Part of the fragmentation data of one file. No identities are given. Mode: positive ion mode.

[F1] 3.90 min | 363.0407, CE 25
134.060 : 5
187.095 : 4
201.008 : 4
201.043 : 4
212.023 : 6
219.018 : 5
222.993 : 3
226.001 : 13
229.995 : 7
230.010 : 5
275.061 : 100
288.017 : 6
293.081 : 8
319.051 : 87
319.086 : 35
335.047 : 9
345.053 : 4
363.040 : 39

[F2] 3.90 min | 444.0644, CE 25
134.060 : 4
152.071 : 3
268.118 : 5
269.975 : 16
281.991 : 4
287.986 : 100
289.981 : 3
303.967 : 4
305.996 : 16
317.992 : 4
363.927 : 3
364.068 : 27
381.935 : 4
382.077 : 6
416.010 : 6
426.054 : 5
439.845 : 4
444.064 : 6

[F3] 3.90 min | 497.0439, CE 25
114.067 : 11
145.050 : 5
224.001 : 10
266.023 : 15
284.033 : 5
285.947 : 28
287.985 : 11
303.958 : 71
321.968 : 4
323.107 : 3
345.980 : 32
357.054 : 100
357.080 : 4
373.049 : 7
375.064 : 30
376.038 : 20
377.029 : 6
437.009 : 9

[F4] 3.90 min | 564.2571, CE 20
53.921 : 3
114.066 : 4
174.860 : 3
187.071 : 6
187.169 : 3
221.092 : 4
358.688 : 26
359.190 : 8
361.182 : 5
395.120 : 4
403.185 : 4
412.150 : 4
415.923 : 3
451.720 : 4
469.341 : 3
488.169 : 4
494.580 : 4
564.257 : 100

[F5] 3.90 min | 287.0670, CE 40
84.081 : 2
88.039 : 13
96.044 : 2
109.052 : 2
140.015 : 100
155.026 : 4
156.010 : 2
181.042 : 7
182.026 : 5
227.047 : 2

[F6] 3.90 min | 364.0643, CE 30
70.065 : 3
110.072 : 2
130.873 : 2
134.060 : 6
155.988 : 2
162.044 : 2
178.225 : 4
183.088 : 6
188.032 : 100
188.071 : 7
188.090 : 2
199.021 : 4
221.104 : 3
243.043 : 3
260.063 : 2
319.126 : 3
335.972 : 3
364.065 : 13

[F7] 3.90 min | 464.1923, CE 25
287.985 : 2
288.160 : 35
385.071 : 1
464.192 : 100

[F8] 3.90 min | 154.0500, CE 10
154.050 : 100
154.086 : 1
154.123 : 1

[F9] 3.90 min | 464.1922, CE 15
288.160 : 1
385.072 : 1
464.192 : 100

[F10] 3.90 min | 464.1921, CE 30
287.985 : 2
288.160 : 100
464.192 : 94

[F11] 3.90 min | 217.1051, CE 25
74.097 : 1
112.076 : 1
217.105 : 100

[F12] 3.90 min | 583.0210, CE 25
309.021 : 63
310.023 : 5
327.031 : 100
328.034 : 7
485.053 : 19

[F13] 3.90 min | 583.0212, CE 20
309.021 : 49
310.024 : 3
327.031 : 78
328.034 : 5
369.042 : 4
406.988 : 4
425.032 : 4
485.053 : 100
486.056 : 11

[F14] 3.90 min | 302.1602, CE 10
127.039 : 1
243.087 : 1
302.160 : 100

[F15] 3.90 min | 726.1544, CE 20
122.027 : 6
127.039 : 72
248.059 : 11
303.071 : 100
374.091 : 34
424.091 : 19
550.123 : 7

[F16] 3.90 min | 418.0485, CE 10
269.976 : 1
287.985 : 1
338.091 : 2
377.007 : 1
418.048 : 100

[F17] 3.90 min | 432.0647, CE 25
250.040 : 3
269.975 : 17
287.986 : 100
305.996 : 17
334.097 : 2
352.073 : 2
370.063 : 5
414.054 : 4
432.064 : 3

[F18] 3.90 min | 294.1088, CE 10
114.066 : 34
294.108 : 100

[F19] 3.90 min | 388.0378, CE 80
56.965 : 21
88.022 : 3
90.948 : 2
97.991 : 7
110.060 : 10
116.002 : 14
134.012 : 9
134.060 : 4
148.991 : 12
166.018 : 3
167.002 : 35
180.033 : 6
184.028 : 7
185.012 : 28
190.018 : 25
203.023 : 3
208.028 : 100
226.039 : 40

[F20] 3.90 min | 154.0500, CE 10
154.050 : 100
154.123 : 1

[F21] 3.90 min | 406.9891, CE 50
97.991 : 9
116.001 : 18
134.012 : 11
140.016 : 7
208.028 : 6
221.989 : 14
226.038 : 3
240.000 : 100
241.003 : 7
254.016 : 3
258.010 : 86
259.014 : 5
264.000 : 16
266.016 : 3
282.010 : 24
291.995 : 2
300.021 : 3
310.005 : 5

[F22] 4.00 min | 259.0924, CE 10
127.049 : 100
128.053 : 2
133.049 : 4
177.948 : 4
195.958 : 39
213.969 : 31
218.975 : 12
236.985 : 6
259.093 : 9

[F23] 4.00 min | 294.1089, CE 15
114.066 : 100
294.108 : 70

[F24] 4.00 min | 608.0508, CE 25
174.053 : 6
196.035 : 12
269.975 : 10
275.992 : 20
287.986 : 42
305.996 : 5
331.037 : 5
333.038 : 57
359.056 : 100
373.418 : 4
376.038 : 4
377.040 : 12
379.820 : 4
395.728 : 4
439.013 : 37
448.027 : 5
530.411 : 4
566.668 : 4

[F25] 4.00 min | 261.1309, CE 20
261.131 : 100

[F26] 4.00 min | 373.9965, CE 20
198.113 : 2
252.019 : 9
252.992 : 7
270.028 : 5
270.988 : 26
271.002 : 4
288.999 : 8
292.964 : 3
313.965 : 18
331.975 : 100
332.938 : 4
349.986 : 89
350.945 : 8
368.956 : 5
373.996 : 7

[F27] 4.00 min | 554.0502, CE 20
63.886 : 5
91.871 : 5
183.812 : 5
233.111 : 5
239.284 : 5
269.976 : 16
287.985 : 100
305.996 : 18
342.052 : 13
353.955 : 6
360.062 : 12
402.017 : 46
414.165 : 6
422.010 : 36
440.020 : 9
469.976 : 5
492.876 : 6
554.051 : 98

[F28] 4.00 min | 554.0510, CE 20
116.147 : 6
259.977 : 6
269.975 : 18
270.006 : 6
287.985 : 99
295.868 : 6
305.996 : 21
341.317 : 6
342.051 : 26
360.064 : 10
360.880 : 7
389.933 : 6
402.018 : 44
422.009 : 36
430.944 : 6
441.778 : 6
479.906 : 7
554.051 : 100

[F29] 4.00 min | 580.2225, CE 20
66.009 : 1
100.060 : 1
132.045 : 1
155.048 : 1
166.073 : 3
178.228 : 3
184.162 : 2
219.878 : 2
224.212 : 2
253.779 : 1
283.114 : 2
356.847 : 2
372.239 : 2
385.186 : 1
434.164 : 14
535.900 : 1
580.222 : 100

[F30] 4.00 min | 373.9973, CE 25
114.066 : 2
198.113 : 2
208.989 : 2
224.024 : 5
234.008 : 14
252.018 : 48
252.992 : 8
270.029 : 12
270.989 : 17
274.953 : 7
289.000 : 2
292.964 : 8
303.980 : 2
313.965 : 31
331.975 : 100
345.991 : 2
349.986 : 39

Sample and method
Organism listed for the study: Homo sapiens
Title: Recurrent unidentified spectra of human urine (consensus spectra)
